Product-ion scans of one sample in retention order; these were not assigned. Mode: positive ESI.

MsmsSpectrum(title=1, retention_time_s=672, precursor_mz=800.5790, msms=[(800.5809, 11), (798.6187, 3), (796.6361, 3), (788.5991, 2), (787.5994, 5), (786.6032, 6), (631.8657, 2), (625.8994, 2), (573.4821, 2), (506.3455, 2), (502.3204, 1), (473.1485, 2), (438.9308, 1), (426.1747, 1), (381.1636, 2), (330.1599, 1), (237.0840, 1), (221.9574, 1), (196.0749, 2), (195.1037, 1), (185.0760, 6), (184.0748, 100), (155.0326, 2), (146.9819, 5), (124.9996, 4), (105.0740, 2), (86.0969, 2), (82.0063, 1)])

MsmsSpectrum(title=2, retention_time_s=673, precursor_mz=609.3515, msms=[(609.3536, 100), (607.3325, 16), (606.3649, 7), (532.3198, 6), (506.3582, 24), (502.3224, 7), (496.2925, 6), (422.2727, 6), (412.8024, 8), (396.2042, 6), (372.1003, 6), (345.2796, 7), (337.1703, 15), (331.1240, 6), (323.1476, 11), (273.1625, 6), (273.0676, 8), (257.2471, 6), (214.0553, 7), (194.1215, 9), (185.0112, 5), (183.0632, 11), (181.0746, 7), (168.0294, 8), (157.0877, 8), (123.0800, 6), (107.0846, 6), (98.0659, 7)])

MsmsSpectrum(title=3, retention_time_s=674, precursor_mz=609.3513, msms=[(609.3500, 100), (607.3469, 6), (607.3132, 6), (606.3227, 4), (582.3709, 4), (506.3676, 14), (502.3329, 4), (422.7727, 5), (421.7636, 10), (350.1758, 6), (341.2366, 5), (339.2096, 4), (337.1660, 14), (251.0939, 6), (250.1181, 6), (247.1241, 5), (216.9267, 4), (211.0778, 6), (209.1187, 12), (195.0706, 5), (184.0711, 9), (171.1146, 4), (155.1075, 5), (121.0675, 5), (113.0605, 4), (111.0448, 5), (110.1033, 4), (80.0543, 6)])

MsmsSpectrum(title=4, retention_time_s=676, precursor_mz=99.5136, msms=[(98.0085, 41), (97.0109, 100), (96.0115, 10), (89.0036, 22), (88.0041, 39), (87.0056, 13), (79.0020, 22)])

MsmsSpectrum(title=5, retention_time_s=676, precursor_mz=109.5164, msms=[(107.0187, 10), (106.0163, 43), (105.0191, 14), (99.0155, 9), (98.9512, 8), (98.0162, 22), (97.9526, 10), (97.0107, 77), (88.0831, 8), (88.0055, 100), (87.9558, 11), (87.0051, 49), (83.9980, 14), (80.9404, 15)])

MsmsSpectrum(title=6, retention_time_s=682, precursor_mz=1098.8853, msms=[(1098.8813, 54), (1095.8468, 8), (968.9613, 6), (904.5612, 8), (895.6136, 7), (811.5225, 7), (809.5984, 13), (808.5815, 11), (805.5607, 6), (633.3301, 6), (611.2826, 7), (513.1887, 8), (499.3517, 14), (498.3620, 6), (497.3594, 25), (496.3594, 100), (439.2866, 9), (437.2826, 17), (420.2781, 22), (419.2747, 63), (393.2554, 7), (349.1757, 8), (267.1227, 7), (184.0764, 12), (179.0416, 7), (166.9888, 6), (146.9833, 8), (86.1028, 6)])

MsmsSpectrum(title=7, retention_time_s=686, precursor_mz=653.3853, msms=[(653.3875, 100), (651.4422, 11), (651.3786, 14), (650.4338, 6), (649.4582, 7), (644.8638, 6), (620.8644, 7), (605.0005, 6), (595.9855, 8), (582.4607, 8), (558.4475, 7), (468.9620, 7), (421.7582, 8), (389.9150, 6), (375.2492, 6), (343.1663, 8), (319.2333, 6), (313.1240, 8), (267.1167, 6), (240.0592, 8), (209.0784, 16), (184.9894, 7), (184.0789, 14), (181.0934, 7), (179.0741, 7), (164.0393, 6), (161.1369, 8), (156.9872, 7)])

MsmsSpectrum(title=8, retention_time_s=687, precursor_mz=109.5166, msms=[(107.0139, 10), (106.0152, 12), (99.0132, 6), (98.0134, 4), (98.0008, 4), (97.0108, 100), (95.0117, 5), (93.0007, 6), (92.9252, 4), (88.0063, 68), (87.0062, 4), (83.9995, 20), (80.9372, 4), (79.0001, 15)])

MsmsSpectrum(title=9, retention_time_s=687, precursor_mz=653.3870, msms=[(653.3862, 100), (651.4871, 8), (651.3934, 9), (596.3112, 8), (576.2669, 9), (571.4581, 8), (502.3335, 8), (479.2299, 8), (411.4853, 8), (384.2069, 8), (381.1893, 9), (344.1698, 8), (338.1673, 8), (281.2919, 8), (271.8357, 11), (257.1357, 9), (255.1230, 12), (239.0872, 10), (232.1112, 8), (223.9886, 8), (188.1030, 10), (183.0618, 9), (141.0756, 10), (140.0782, 11), (124.0865, 8), (113.0588, 8), (99.0480, 8), (91.0417, 8)])

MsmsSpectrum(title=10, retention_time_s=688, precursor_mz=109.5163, msms=[(106.0151, 31), (100.9494, 4), (98.0076, 15), (97.0113, 100), (89.0059, 10), (88.9429, 6), (88.0049, 77), (87.0821, 7), (87.0061, 14), (83.9982, 8), (80.9423, 9), (79.0016, 24)])

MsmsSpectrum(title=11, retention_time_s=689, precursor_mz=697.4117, msms=[(697.4148, 100), (694.5076, 9), (681.4442, 11), (549.9965, 11), (530.9732, 8), (487.3812, 10), (448.2376, 8), (433.1942, 9), (429.1651, 9), (408.2152, 8), (397.1833, 11), (355.1729, 8), (350.1281, 11), (326.2946, 11), (320.1649, 9), (311.1569, 11), (310.8660, 9), (287.1523, 8), (265.0320, 8), (233.9852, 10), (223.0868, 9), (215.0812, 11), (193.0837, 15), (191.8654, 8), (184.0729, 21), (137.1010, 10), (125.0019, 12), (89.0625, 9)])

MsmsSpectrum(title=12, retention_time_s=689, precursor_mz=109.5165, msms=[(107.0203, 10), (106.0156, 24), (98.0125, 19), (97.0525, 7), (97.0119, 100), (93.9986, 3), (89.0097, 12), (88.0057, 85), (87.0059, 9), (84.9461, 7), (83.9987, 17), (81.0697, 6), (80.9386, 6), (78.9991, 62)])

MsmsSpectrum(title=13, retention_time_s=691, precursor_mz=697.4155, msms=[(697.4183, 100), (695.3126, 21), (693.5973, 18), (684.4593, 20), (641.4935, 14), (638.3894, 19), (613.3384, 17), (500.4590, 15), (465.9947, 16), (413.3141, 18), (411.1674, 17), (399.2172, 28), (359.1694, 18), (357.1483, 18), (355.0676, 19), (339.1687, 16), (325.1203, 15), (309.1694, 24), (301.0477, 14), (290.1615, 18), (280.8616, 15), (272.1633, 17), (267.1200, 17), (243.1174, 19), (208.9008, 17), (206.9753, 16), (205.1182, 18), (155.0637, 19)])

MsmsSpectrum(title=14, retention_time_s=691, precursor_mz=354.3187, msms=[(354.3195, 79), (351.1890, 10), (349.3219, 28), (338.1592, 10), (335.2644, 10), (332.3120, 52), (331.3015, 100), (314.3008, 9), (313.2921, 39), (312.2967, 9), (271.1348, 11), (189.1298, 11), (169.1966, 9), (149.1013, 9), (147.0827, 34), (145.1062, 16), (131.0903, 22), (131.0661, 9), (127.1180, 14), (127.0933, 8), (121.0635, 9), (117.0749, 14), (113.0781, 15), (101.0373, 13), (100.1272, 9), (97.0484, 11), (77.0058, 22), (75.0271, 8)])

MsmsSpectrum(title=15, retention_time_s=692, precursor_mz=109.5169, msms=[(107.0210, 8), (106.0156, 22), (98.9509, 2), (98.0070, 38), (97.0101, 100), (88.0046, 85), (80.9408, 4), (79.0001, 37)])

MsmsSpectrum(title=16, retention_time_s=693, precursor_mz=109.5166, msms=[(106.0151, 35), (98.0155, 16), (97.0113, 100), (96.0101, 5), (93.9317, 4), (93.0022, 7), (88.0403, 6), (88.0055, 55), (83.9974, 6), (80.9391, 3), (78.9997, 17)])

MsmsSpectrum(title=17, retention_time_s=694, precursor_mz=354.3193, msms=[(354.3203, 33), (350.3292, 5), (349.3059, 4), (332.3077, 28), (331.3038, 100), (314.2953, 13), (313.2901, 30), (295.2882, 7), (295.0942, 4), (253.1085, 4), (243.2100, 3), (237.1131, 4), (231.1517, 4), (149.1008, 8), (147.0847, 10), (135.0871, 5), (131.0895, 11), (119.0703, 3), (117.0744, 6), (113.0791, 10), (101.0432, 3), (99.0645, 5), (97.0469, 5), (93.0368, 6), (81.0696, 5), (77.0085, 8), (76.0275, 5), (75.0272, 6)])

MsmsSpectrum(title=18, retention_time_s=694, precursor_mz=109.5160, msms=[(106.0165, 22), (98.9510, 8), (98.0169, 21), (98.0034, 9), (97.0722, 9), (97.0112, 100), (96.9784, 7), (96.0122, 14), (90.9880, 6), (90.9379, 6), (89.0013, 9), (88.0050, 94), (87.0032, 7), (86.0066, 9), (84.0075, 7), (82.0670, 6), (80.9408, 6), (79.0000, 24)])

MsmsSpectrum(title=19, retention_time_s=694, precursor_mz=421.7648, msms=[(421.7586, 49), (420.1924, 41), (419.1790, 26), (390.7505, 26), (380.8645, 33), (349.1624, 24), (339.1667, 51), (337.1621, 100), (334.1698, 58), (289.1405, 28), (267.0757, 24), (264.1661, 25), (258.0197, 26), (255.0896, 25), (225.0532, 30), (224.9834, 24), (211.0256, 28), (209.0714, 24), (201.0275, 38), (197.0793, 30), (194.1267, 26), (191.0022, 27), (181.0517, 24), (166.0655, 24), (163.0142, 59), (158.9588, 26), (86.0954, 26), (85.0661, 24)])

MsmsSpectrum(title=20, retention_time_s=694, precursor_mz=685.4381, msms=[(685.4357, 100), (682.9878, 8), (643.5712, 7), (573.5001, 8), (429.2336, 8), (380.1657, 11), (354.3039, 7), (354.2805, 9), (353.2960, 9), (353.2762, 8), (282.0413, 9), (249.1082, 8), (227.0201, 10), (226.9723, 9), (215.1279, 8), (210.1114, 8), (201.1258, 16), (184.0718, 7), (159.1186, 8), (155.0762, 8), (149.0461, 8), (143.1144, 8), (140.0802, 9), (138.0610, 7), (107.0881, 8), (99.0443, 9), (81.0713, 9), (80.0521, 7)])

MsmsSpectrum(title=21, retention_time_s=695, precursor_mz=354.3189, msms=[(354.3222, 44), (352.3496, 5), (349.3143, 5), (333.3054, 5), (332.3056, 50), (331.3034, 100), (314.2971, 16), (313.2944, 12), (307.3015, 5), (297.2869, 5), (295.2858, 8), (289.2561, 5), (285.2560, 5), (181.0858, 7), (149.0986, 9), (147.0858, 7), (135.0838, 9), (131.0899, 18), (129.0693, 7), (121.0669, 7), (117.0742, 10), (113.0810, 8), (104.9850, 4), (99.0643, 31), (95.0853, 10), (95.0179, 8), (77.0062, 8), (75.0261, 9)])

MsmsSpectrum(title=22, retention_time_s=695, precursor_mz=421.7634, msms=[(420.2408, 25), (419.1810, 30), (340.1710, 21), (339.1638, 44), (338.1709, 35), (337.1613, 61), (335.1647, 20), (268.0802, 23), (239.9905, 21), (239.0874, 31), (233.9270, 22), (201.0029, 21), (198.9919, 24), (198.0135, 21), (189.0068, 31), (185.0133, 39), (184.9880, 26), (184.0734, 48), (171.0400, 24), (170.9915, 64), (163.0189, 28), (158.9995, 27), (153.0015, 57), (146.9838, 21), (132.9939, 24), (125.0004, 100), (98.9739, 23), (86.0958, 30)])

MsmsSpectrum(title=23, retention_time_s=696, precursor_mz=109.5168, msms=[(106.0160, 19), (98.0150, 21), (97.0106, 96), (94.9666, 8), (89.9519, 5), (88.0052, 100), (87.0038, 17), (84.9481, 6), (83.9964, 13), (79.0001, 24)])

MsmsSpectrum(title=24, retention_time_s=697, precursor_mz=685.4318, msms=[(685.4369, 100), (497.2891, 6), (410.2210, 5), (391.3138, 7), (363.2375, 5), (363.1681, 5), (360.0216, 6), (355.2877, 5), (353.2855, 7), (353.2392, 5), (333.1994, 5), (324.2007, 5), (279.1209, 5), (269.0693, 6), (253.1111, 5), (237.1462, 5), (233.1393, 4), (223.0905, 5), (223.0264, 5), (210.0852, 5), (194.1202, 6), (171.1406, 5), (146.9805, 5), (123.0430, 5), (114.0550, 6), (97.0621, 5), (89.0578, 7), (88.9403, 5)])

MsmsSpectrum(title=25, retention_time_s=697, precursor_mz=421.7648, msms=[(395.2336, 56), (377.2207, 55), (359.2084, 42), (341.2021, 41), (338.1690, 49), (337.1596, 92), (335.1462, 65), (334.1818, 45), (307.1723, 42), (255.0916, 61), (254.9610, 39), (236.1143, 34), (225.0428, 37), (209.0514, 33), (204.9310, 34), (203.0947, 34), (203.0175, 73), (195.0718, 46), (195.0425, 34), (184.0733, 100), (173.0128, 46), (170.9930, 42), (163.0146, 50), (159.1470, 32), (154.9657, 44), (152.9748, 32), (145.0152, 32), (95.0866, 72)])

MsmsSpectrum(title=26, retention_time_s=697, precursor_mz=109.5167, msms=[(106.0154, 47), (98.0140, 19), (98.0009, 9), (97.0097, 100), (95.0110, 4), (89.0116, 7), (88.0062, 97), (87.0026, 7), (83.9972, 7), (80.9398, 5), (78.9997, 36)])

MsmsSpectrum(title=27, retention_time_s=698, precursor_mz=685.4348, msms=[(685.4347, 100), (683.4211, 6), (683.3747, 7), (683.1035, 5), (682.4093, 4), (461.3669, 6), (449.3801, 4), (440.2099, 4), (424.2450, 4), (391.3117, 6), (383.1707, 5), (365.1673, 7), (353.2837, 14), (345.1584, 4), (297.1277, 4), (275.1562, 4), (251.1256, 4), (235.1276, 5), (214.9933, 4), (213.1434, 4), (209.0822, 4), (184.0763, 5), (183.9891, 4), (126.0629, 4), (124.0823, 4), (114.0801, 4), (99.1173, 5), (80.9487, 4)])

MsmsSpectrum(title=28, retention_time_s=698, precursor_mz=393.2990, msms=[(393.2955, 100), (391.2400, 4), (391.1965, 6), (391.1707, 6), (385.3402, 5), (377.3784, 4), (368.7848, 6), (360.2845, 5), (333.1924, 4), (323.2567, 4), (315.1946, 6), (313.2094, 8), (292.1902, 5), (291.2301, 6), (281.1804, 4), (277.1376, 8), (253.1054, 4), (251.0923, 4), (238.0756, 4), (231.1474, 5), (208.1028, 4), (195.0668, 4), (186.0207, 5), (184.0713, 5), (174.1429, 6), (150.0257, 5), (141.0396, 5), (123.0402, 4)])

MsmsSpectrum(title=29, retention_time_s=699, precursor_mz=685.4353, msms=[(685.4341, 100), (683.2861, 4), (671.7510, 4), (638.3582, 4), (627.2734, 4), (626.4575, 5), (613.9495, 4), (606.8599, 4), (489.2232, 4), (430.0886, 6), (387.2222, 4), (353.2015, 4), (334.1646, 4), (331.2549, 4), (327.1351, 4), (301.1523, 4), (280.9657, 5), (273.2589, 4), (239.1254, 4), (213.1638, 5), (204.0864, 9), (184.0724, 6), (172.9905, 4), (163.1120, 4), (124.0829, 4), (123.0527, 4), (118.1036, 5), (117.0924, 4)])

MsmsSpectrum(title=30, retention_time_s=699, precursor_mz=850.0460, msms=[(850.0522, 8), (847.5939, 5), (847.4141, 7), (846.6547, 8), (808.9977, 9), (808.0025, 84), (683.0385, 6), (675.9769, 10), (417.2240, 5), (411.9388, 7), (410.2249, 5), (391.2467, 5), (384.1669, 5), (371.0990, 12), (293.9809, 5), (275.9716, 10), (246.9319, 6), (227.9249, 7), (223.0663, 8), (220.1027, 5), (210.1344, 5), (185.0758, 14), (184.0745, 100), (167.0595, 6), (124.9971, 10), (105.0778, 5), (89.0577, 5), (86.1020, 5)])

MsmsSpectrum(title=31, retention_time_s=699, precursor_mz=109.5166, msms=[(107.0195, 12), (106.0170, 30), (100.9429, 8), (98.9492, 18), (98.0155, 13), (97.0102, 100), (96.0094, 9), (93.0020, 10), (89.0078, 9), (88.9427, 8), (88.0057, 83), (79.0005, 45), (77.9996, 10)])

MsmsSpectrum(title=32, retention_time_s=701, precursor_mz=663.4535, msms=[(663.4511, 100), (661.5359, 29), (661.4355, 16), (642.9187, 16), (607.3740, 49), (571.0872, 20), (556.0794, 20), (554.3448, 23), (552.3315, 23), (551.3311, 39), (496.2763, 19), (495.2715, 60), (440.2093, 44), (439.2011, 31), (383.1322, 17), (369.1021, 16), (328.0792, 22), (327.0756, 71), (297.0533, 16), (251.0506, 21), (227.0439, 19), (184.0717, 39), (181.0814, 22), (179.1034, 17), (177.0861, 16), (137.0100, 17), (124.0446, 24), (123.0841, 19)])

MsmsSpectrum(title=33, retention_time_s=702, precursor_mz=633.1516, msms=[(633.1486, 100), (631.4631, 3), (631.3704, 2), (631.3231, 4), (580.1347, 2), (579.3354, 2), (558.0082, 2), (506.3594, 2), (448.1404, 2), (374.0989, 3), (373.1007, 11), (372.0952, 8), (371.0985, 7), (361.0222, 3), (357.0672, 4), (355.0673, 3), (301.0771, 3), (300.0622, 4), (299.0673, 4), (287.0070, 6), (268.9916, 3), (266.9967, 3), (266.0189, 3), (226.0430, 2), (224.0653, 2), (223.0655, 8), (185.9209, 2), (173.0972, 2)])

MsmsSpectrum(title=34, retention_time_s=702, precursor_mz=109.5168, msms=[(106.0150, 36), (104.0371, 5), (98.0066, 15), (97.0109, 94), (93.0033, 8), (88.0060, 100), (87.0053, 8), (83.9989, 21), (82.9423, 5), (80.9412, 7), (78.9996, 25), (77.9990, 8)])

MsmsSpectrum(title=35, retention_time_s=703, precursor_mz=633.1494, msms=[(633.1505, 100), (506.3616, 2), (447.1201, 6), (431.0920, 3), (373.0955, 7), (372.1056, 7), (371.0998, 7), (361.0349, 3), (358.0702, 3), (357.0683, 10), (355.0726, 4), (343.0137, 2), (301.0612, 5), (300.0795, 2), (299.0647, 7), (297.0893, 2), (286.0093, 3), (285.0163, 3), (283.0522, 3), (266.9937, 3), (227.0461, 3), (225.0611, 3), (225.0436, 3), (224.0657, 3), (223.0685, 4), (207.0327, 4), (184.0727, 3), (149.0444, 2)])

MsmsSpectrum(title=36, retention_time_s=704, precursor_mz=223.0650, msms=[(223.0640, 79), (221.0281, 12), (210.9996, 9), (209.0110, 29), (207.0371, 42), (205.0799, 12), (201.9765, 24), (200.9782, 100), (198.9789, 18), (197.1577, 7), (191.0021, 65), (188.9675, 8), (182.9561, 30), (169.9378, 13), (159.9493, 10), (156.9793, 19), (153.9792, 12), (153.9600, 20), (151.0217, 12), (145.0020, 6), (143.0769, 5), (141.9342, 23), (140.9501, 10), (137.9655, 39), (135.0651, 14), (123.0810, 11), (116.9713, 11), (102.9463, 10)])

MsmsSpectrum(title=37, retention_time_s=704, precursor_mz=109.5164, msms=[(106.0151, 41), (101.9480, 2), (98.9647, 2), (98.0118, 10), (97.0104, 100), (92.9921, 2), (88.0055, 61), (87.0049, 3), (84.9457, 2), (83.9994, 7), (80.9409, 5), (78.9989, 21), (78.0047, 3)])

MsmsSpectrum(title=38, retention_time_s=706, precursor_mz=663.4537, msms=[(663.4493, 91), (661.4702, 10), (643.5844, 9), (609.3941, 8), (608.3909, 16), (607.3969, 53), (552.3381, 16), (551.3602, 9), (551.3234, 26), (496.2717, 37), (495.2653, 100), (451.2262, 7), (440.2053, 14), (439.2071, 52), (418.7200, 9), (384.1387, 8), (383.1439, 36), (335.1531, 13), (327.0795, 27), (251.0453, 13), (248.0659, 9), (210.1212, 8), (209.0859, 8), (198.0112, 9), (184.0747, 12), (153.0039, 10), (123.0381, 10), (117.0938, 7)])

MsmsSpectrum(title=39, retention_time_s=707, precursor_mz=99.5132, msms=[(98.0069, 48), (97.9557, 10), (97.0102, 100), (89.0045, 13), (88.0045, 87), (87.0133, 11), (79.9969, 5), (79.0005, 14)])

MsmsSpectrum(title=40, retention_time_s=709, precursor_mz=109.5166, msms=[(107.0482, 3), (107.0202, 8), (106.0163, 40), (101.9491, 6), (100.0065, 8), (98.9574, 8), (97.9993, 13), (97.0107, 100), (89.0029, 17), (88.0061, 49), (86.8689, 4), (83.9962, 10), (79.0007, 52)])

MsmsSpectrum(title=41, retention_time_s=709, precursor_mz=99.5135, msms=[(98.0085, 100), (97.0103, 77), (89.0027, 16), (88.0049, 49), (78.9996, 9)])

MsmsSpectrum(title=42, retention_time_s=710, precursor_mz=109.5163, msms=[(107.0167, 7), (106.0173, 27), (100.0129, 11), (98.9613, 4), (98.0164, 6), (97.9997, 15), (97.0104, 76), (96.0101, 5), (89.0027, 7), (88.0049, 100), (87.0042, 6), (85.9358, 3), (84.9476, 5), (83.9983, 13), (82.9396, 12), (78.9992, 19)])

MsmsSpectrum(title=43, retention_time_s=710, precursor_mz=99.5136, msms=[(98.0098, 30), (97.9571, 9), (97.0102, 100), (89.0107, 6), (88.0865, 4), (88.0318, 2), (88.0050, 52), (84.9970, 7), (83.9989, 7), (76.9338, 6), (75.9464, 6)])

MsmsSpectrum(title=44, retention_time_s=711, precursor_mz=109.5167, msms=[(106.0159, 44), (100.9591, 3), (98.9527, 3), (98.0190, 6), (98.0009, 4), (97.0110, 100), (88.0046, 85), (87.0070, 5), (82.9407, 7), (78.9998, 25)])

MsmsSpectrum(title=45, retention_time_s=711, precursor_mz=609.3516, msms=[(609.3565, 100), (607.3534, 5), (607.3021, 5), (592.3114, 6), (568.0403, 4), (522.1746, 5), (482.2137, 4), (371.0968, 4), (365.2319, 4), (355.0730, 14), (311.1613, 4), (309.1999, 4), (286.0110, 4), (285.0065, 5), (277.2062, 5), (249.1780, 5), (236.1425, 4), (225.0439, 7), (223.9968, 4), (208.2416, 6), (191.0712, 5), (184.0751, 9), (179.1443, 5), (179.1107, 4), (139.0789, 4), (125.0003, 4), (123.0904, 5), (89.0590, 4)])

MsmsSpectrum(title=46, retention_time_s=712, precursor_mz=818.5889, msms=[(818.5934, 14), (817.0614, 2), (816.6283, 2), (816.5760, 2), (815.6355, 2), (815.5774, 4), (814.6606, 3), (814.6314, 3), (808.5790, 3), (800.5891, 2), (506.3588, 3), (504.3387, 3), (502.3317, 4), (501.2568, 1), (443.2511, 2), (311.1424, 1), (265.1606, 2), (197.0450, 2), (186.0788, 2), (185.0764, 11), (184.0745, 100), (139.0715, 2), (125.0000, 8), (118.0861, 1), (109.1039, 2), (98.9883, 1), (86.0968, 2), (81.0705, 3)])

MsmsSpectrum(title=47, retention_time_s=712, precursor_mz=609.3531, msms=[(609.3547, 100), (607.3108, 5), (606.3396, 5), (589.4789, 8), (504.3489, 4), (488.1720, 4), (463.2892, 6), (422.7628, 6), (391.1709, 4), (371.1093, 7), (361.1631, 5), (357.1849, 5), (355.0736, 8), (303.1210, 4), (299.0515, 4), (296.0275, 4), (283.1597, 4), (271.1597, 5), (271.1136, 9), (249.0234, 4), (225.1146, 5), (223.0679, 6), (199.0018, 4), (196.0408, 4), (183.0640, 8), (139.0745, 4), (134.0794, 6), (109.1058, 6)])

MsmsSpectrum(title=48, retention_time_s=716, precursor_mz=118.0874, msms=[(118.0875, 100), (90.9368, 2), (80.9407, 4), (77.9407, 2), (76.9354, 8), (75.9535, 2)])

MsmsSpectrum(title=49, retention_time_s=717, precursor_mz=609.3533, msms=[(609.3496, 100), (607.3575, 5), (607.3165, 8), (546.0142, 4), (529.1547, 5), (497.9441, 5), (487.7249, 4), (429.0936, 7), (375.1669, 3), (371.1139, 5), (355.0629, 5), (353.2573, 4), (315.2804, 5), (309.2210, 4), (285.0543, 3), (283.2830, 4), (282.0119, 4), (280.1962, 4), (272.8553, 4), (265.9973, 4), (223.0656, 3), (221.1143, 3), (209.0820, 4), (201.0370, 3), (181.0791, 3), (170.0538, 4), (167.9839, 3), (111.0472, 3)])

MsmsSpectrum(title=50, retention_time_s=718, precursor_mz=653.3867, msms=[(653.3888, 100), (651.5871, 5), (651.5176, 5), (651.3264, 6), (650.4333, 13), (633.6331, 4), (633.4952, 4), (620.4025, 4), (596.3086, 7), (582.3015, 4), (568.9314, 5), (475.2258, 5), (424.1180, 6), (329.1177, 5), (287.0376, 4), (233.1472, 5), (229.0792, 5), (225.0746, 4), (213.0110, 4), (184.0774, 9), (181.0845, 8), (171.0112, 4), (153.1264, 5), (148.9779, 5), (137.0625, 5), (117.0903, 4), (111.0439, 4), (111.0084, 5)])

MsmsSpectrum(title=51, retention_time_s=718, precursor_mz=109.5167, msms=[(107.1184, 2), (107.0141, 7), (106.0158, 23), (98.0162, 6), (97.0111, 100), (96.0099, 7), (93.0031, 6), (88.0046, 66), (84.0004, 15), (83.0003, 10), (79.0009, 39)])

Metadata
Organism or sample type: Mus musculus
Mass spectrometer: maXis 4G
Preparation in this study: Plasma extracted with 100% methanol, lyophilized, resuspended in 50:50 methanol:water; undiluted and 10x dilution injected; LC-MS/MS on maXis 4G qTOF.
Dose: 10x dilution
Material: portal vein blood plasma
Extract: methanol
Setting: specific-pathogen-free
Dataset: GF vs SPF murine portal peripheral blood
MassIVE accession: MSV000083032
